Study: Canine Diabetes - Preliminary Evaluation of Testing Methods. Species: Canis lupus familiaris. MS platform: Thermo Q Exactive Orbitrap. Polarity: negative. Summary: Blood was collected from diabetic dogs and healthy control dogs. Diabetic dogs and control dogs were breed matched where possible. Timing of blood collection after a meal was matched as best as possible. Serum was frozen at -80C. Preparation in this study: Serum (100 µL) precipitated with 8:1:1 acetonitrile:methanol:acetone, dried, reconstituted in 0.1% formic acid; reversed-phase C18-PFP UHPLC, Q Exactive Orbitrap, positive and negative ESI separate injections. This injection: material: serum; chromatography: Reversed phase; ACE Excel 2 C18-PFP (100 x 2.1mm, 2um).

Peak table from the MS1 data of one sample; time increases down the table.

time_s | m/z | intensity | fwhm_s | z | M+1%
139 | 222.9691 | 9.4e4 | 6 | - | -
139 | 85.0288 | 7.9e4 | 5 | - | -
139 | 160.9985 | 4.6e5 | 5 | - | -
139 | 201.0161 | 1.1e5 | 4 | - | -
139 | 232.9977 | 5.8e5 | 6 | 1 | 8
139 | 239.0146 | 1.1e5 | 5 | - | -
140 | 147.0663 | 9.6e4 | 4 | - | -
140 | 255.8219 | 8.3e4 | 7 | - | -
140 | 92.0066 | 2.1e5 | 41 | - | -
140 | 300.9853 | 8.8e4 | 6 | - | -
141 | 88.9651 | 2.3e5 | 9 | - | -
141 | 145.0618 | 5.1e5 | 4 | 1 | 6
141 | 89.0751 | 8.9e4 | 2 | - | -
142 | 100.9879 | 1.3e5 | 1 | - | -
142 | 102.0557 | 2.2e5 | 3 | - | -
142 | 88.8992 | 8.4e4 | 2 | - | -
143 | 146.9386 | 1.7e5 | 6 | - | -
143 | 190.9283 | 2.6e5 | 6 | - | -
144 | 196.9205 | 7.9e4 | 6 | - | -
144 | 198.9362 | 1.4e5 | 6 | - | -
145 | 263.0031 | 1.0e5 | 3 | - | -
145 | 219.0135 | 1.5e5 | 3 | - | -
146 | 241.0213 | 6.6e5 | 4 | 1 | 8
146 | 88.8992 | 1.2e5 | 3 | - | -
146 | 152.0231 | 9.9e4 | 4 | - | -
146 | 132.8679 | 9.8e4 | 15 | - | -
146 | 187.0027 | 8.0e4 | 2 | - | -
146 | 97.0039 | 9.4e4 | 8 | - | -
147 | 89.0750 | 1.6e5 | 2 | - | -
147 | 198.0746 | 1.4e5 | 6 | - | -
147 | 88.9016 | 7.4e4 | 1 | - | -
147 | 100.9879 | 1.8e5 | 25 | - | -
147 | 210.9722 | 1.3e5 | 6 | - | -
147 | 328.0324 | 7.8e4 | 7 | - | -
147 | 260.0450 | 3.1e5 | 7 | 1 | 11
147 | 284.0253 | 8.9e4 | 7 | 1 | 20
147 | 130.0873 | 5.4e5 | 6 | 1 | 7
147 | 102.9566 | 2.3e5 | 96 | - | -
147 | 183.0331 | 1.4e5 | 7 | - | -
147 | 170.8708 | 8.0e4 | 7 | - | -
147 | 166.9243 | 8.0e4 | 59 | - | -
147 | 266.9446 | 7.4e4 | 7 | - | -
148 | 174.0770 | 3.8e5 | 5 | - | -
148 | 215.0326 | 1.3e5 | 9 | - | -
148 | 135.0300 | 1.1e5 | 7 | - | -
148 | 274.0017 | 8.7e4 | 8 | 1 | 11
148 | 265.9886 | 7.8e4 | 6 | - | -
148 | 132.9950 | 2.7e5 | 5 | - | -
148 | 148.9545 | 2.4e5 | 10 | - | -
148 | 279.0354 | 9.0e4 | 4 | - | -
148 | 129.0194 | 1.9e5 | 7 | - | -
148 | 175.0246 | 7.9e4 | 5 | - | -
148 | 160.8420 | 5.5e5 | 9 | - | -
148 | 276.0172 | 2.8e5 | 8 | - | -
148 | 162.8390 | 5.4e5 | 9 | 1 | 2
148 | 144.0302 | 2.9e5 | 4 | 1 | 7
149 | 146.0822 | 9.2e4 | 6 | - | -
149 | 173.0202 | 2.4e5 | 3 | - | -
149 | 129.0558 | 1.4e5 | 10 | - | -
149 | 134.8654 | 9.4e4 | 14 | - | -
149 | 129.0305 | 8.1e4 | 4 | - | -
150 | 127.0149 | 1.6e5 | 6 | - | -
150 | 92.0066 | 1.6e5 | 2 | - | -
150 | 164.0578 | 1.0e5 | 5 | - | -
151 | 173.0090 | 1.4e5 | 11 | - | -
151 | 233.0123 | 3.7e5 | 9 | - | -
151 | 117.0192 | 3.3e5 | 6 | - | -
153 | 71.0131 | 7.6e4 | 37 | - | -
154 | 202.9413 | 2.5e5 | 261 | - | -
156 | 188.0022 | 1.2e5 | 6 | - | -
156 | 88.9658 | 2.2e5 | 5 | - | -
156 | 150.9223 | 1.6e5 | 5 | - | -
157 | 104.9536 | 8.7e4 | 97 | - | -
157 | 92.0066 | 1.7e5 | 11 | - | -
157 | 148.9242 | 1.5e5 | 6 | - | -
157 | 128.0718 | 1.2e5 | 5 | - | -
157 | 155.0826 | 1.1e5 | 5 | - | -
158 | 89.0754 | 1.3e5 | 1 | - | -
159 | 88.9655 | 2.3e5 | 8 | - | -
160 | 292.1400 | 9.6e4 | 6 | - | -
161 | 141.0193 | 2.2e5 | 4 | 1 | 5
161 | 89.0098 | 2.3e5 | 3 | - | -
162 | 88.8994 | 1.1e5 | 2 | - | -
162 | 89.0746 | 1.3e5 | 2 | - | -
162 | 92.0066 | 1.7e5 | 5 | - | -
162 | 147.0663 | 9.4e4 | 4 | - | -
164 | 89.0754 | 9.1e4 | 2 | - | -
164 | 197.8079 | 7.3e4 | 22 | - | -
166 | 243.0620 | 1.9e5 | 4 | 1 | 11
166 | 289.0676 | 1.6e5 | 4 | - | -
166 | 333.0573 | 1.3e5 | 4 | 1 | 19
166 | 88.8992 | 8.3e4 | 1 | - | -
167 | 284.9175 | 7.7e4 | 94 | - | -
167 | 92.0066 | 1.7e5 | 13 | - | -
168 | 186.9648 | 2.5e5 | 291 | - | -
168 | 88.9650 | 2.3e5 | 2 | - | -
169 | 167.0461 | 2.6e5 | 5 | - | -
169 | 89.0096 | 2.3e5 | 11 | - | -
170 | 302.0992 | 3.8e5 | 4 | 1 | 13
171 | 256.0937 | 2.7e5 | 4 | 1 | 10
171 | 137.0356 | 3.9e5 | 4 | - | -
172 | 160.0437 | 1.8e5 | 4 | - | -
173 | 88.8990 | 7.3e4 | 1 | - | -
176 | 100.9879 | 1.5e5 | 16 | - | -
176 | 240.9104 | 9.5e4 | 94 | - | -
176 | 88.9654 | 2.2e5 | 5 | - | -
176 | 88.8987 | 1.0e5 | 2 | - | -
176 | 89.0754 | 1.3e5 | 2 | - | -
177 | 322.8977 | 2.0e5 | 254 | - | -
177 | 88.9012 | 8.8e4 | 2 | - | -
178 | 382.1354 | 1.1e5 | 6 | - | -
178 | 292.1400 | 2.3e5 | 5 | 1 | 13
180 | 92.0066 | 1.7e5 | 8 | - | -
180 | 235.0221 | 1.0e5 | 4 | 1 | 6
181 | 89.0099 | 2.1e5 | 9 | - | -
181 | 121.0295 | 1.3e5 | 6 | - | -
181 | 192.0700 | 8.2e4 | 4 | - | -
182 | 88.8992 | 1.3e5 | 3 | - | -
182 | 89.0749 | 1.6e5 | 3 | - | -
182 | 88.9010 | 1.0e5 | 1 | - | -
183 | 233.1029 | 9.5e4 | 10 | - | -
184 | 100.9879 | 1.4e5 | 3 | - | -
184 | 117.0557 | 9.4e4 | 15 | - | -
184 | 147.0663 | 2.2e5 | 4 | 1 | 7
185 | 115.0400 | 4.0e5 | 15 | - | -
186 | 89.0096 | 2.1e5 | 5 | - | -
187 | 89.0752 | 8.9e4 | 2 | - | -
187 | 172.0614 | 8.7e4 | 4 | - | -
187 | 117.0191 | 1.3e5 | 7 | - | -
188 | 190.9283 | 2.9e5 | 212 | 1 | 6
189 | 197.0314 | 1.1e5 | 4 | 1 | 6
190 | 100.9879 | 1.4e5 | 6 | - | -
191 | 88.8989 | 8.8e4 | 2 | - | -
194 | 89.0753 | 1.2e5 | 1 | - | -
195 | 100.9878 | 1.4e5 | 3 | - | -
196 | 89.0751 | 8.8e4 | 2 | - | -
197 | 89.0098 | 2.2e5 | 15 | - | -
198 | 89.0754 | 8.6e4 | 2 | - | -
199 | 192.0700 | 7.6e4 | 4 | - | -
200 | 389.1422 | 7.6e4 | 3 | - | -
200 | 147.0662 | 1.9e5 | 5 | - | -
200 | 238.0250 | 1.4e5 | 5 | - | -
200 | 354.0142 | 1.1e5 | 5 | - | -
200 | 316.0415 | 1.1e5 | 6 | 1 | 10
200 | 292.0439 | 9.0e4 | 5 | 1 | 11
200 | 132.9950 | 2.9e5 | 5 | - | -
200 | 100.9878 | 2.1e5 | 10 | - | -
201 | 383.1222 | 4.8e5 | 4 | 1 | 22
201 | 310.0244 | 2.4e5 | 5 | 1 | 13
201 | 210.9721 | 2.0e5 | 5 | - | -
201 | 92.0066 | 1.8e5 | 15 | - | -
201 | 224.0565 | 9.1e4 | 4 | - | -
201 | 97.0039 | 7.7e4 | 6 | - | -
201 | 249.0573 | 9.4e4 | 5 | - | -
201 | 325.9969 | 8.3e4 | 6 | - | -
201 | 266.9447 | 7.7e4 | 7 | - | -
201 | 198.0772 | 7.6e4 | 4 | - | -
201 | 242.0669 | 2.9e5 | 5 | - | -
201 | 186.0865 | 2.1e5 | 5 | - | -
201 | 201.9686 | 1.7e5 | 306 | - | -
202 | 88.8989 | 7.9e4 | 3 | - | -
202 | 118.9873 | 9.1e4 | 259 | - | -
202 | 288.9496 | 7.6e4 | 6 | - | -
204 | 216.9299 | 1.6e5 | 259 | - | -
204 | 88.9653 | 2.3e5 | 31 | - | -
205 | 121.0295 | 1.3e5 | 23 | - | -
205 | 144.0666 | 1.2e5 | 6 | - | -
205 | 88.8995 | 1.2e5 | 2 | - | -
207 | 100.9879 | 1.3e5 | 6 | - | -
208 | 89.0753 | 1.3e5 | 2 | - | -
208 | 88.8986 | 1.2e5 | 2 | - | -
208 | 88.9011 | 9.4e4 | 2 | - | -
209 | 89.0096 | 2.3e5 | 4 | - | -
209 | 146.9385 | 2.0e5 | 220 | - | -
210 | 92.0066 | 1.8e5 | 7 | - | -
211 | 88.9654 | 2.4e5 | 9 | - | -
212 | 179.0383 | 3.1e5 | 8 | 1 | 7
213 | 89.0753 | 9.0e4 | 3 | - | -
213 | 88.8989 | 8.9e4 | 4 | - | -
213 | 88.9004 | 8.4e4 | 4 | - | -
213 | 89.0766 | 7.5e4 | 2 | - | -
213 | 100.9878 | 1.3e5 | 2 | - | -
214 | 100.9878 | 1.2e5 | 2 | - | -
216 | 129.0194 | 1.9e5 | 11 | 1 | 5
217 | 312.9424 | 3.5e5 | 123 | - | -
219 | 145.0506 | 2.8e5 | 5 | 1 | 8
219 | 89.0755 | 8.3e4 | 1 | - | -
221 | 128.9805 | 1.1e5 | 140 | - | -
222 | 89.0753 | 7.7e4 | 2 | - | -
223 | 100.9879 | 1.4e5 | 10 | - | -
223 | 89.0751 | 9.2e4 | 3 | - | -
224 | 162.0593 | 2.1e5 | 5 | - | -
224 | 114.0560 | 7.5e4 | 5 | - | -
225 | 88.8991 | 7.9e4 | 3 | - | -
226 | 89.0239 | 3.9e5 | 377 | - | -
226 | 89.0097 | 2.3e5 | 17 | - | -
226 | 92.0066 | 1.8e5 | 13 | - | -
226 | 142.0509 | 1.4e5 | 6 | - | -
227 | 88.9654 | 2.3e5 | 4 | - | -
227 | 202.1197 | 2.2e5 | 5 | 1 | 9
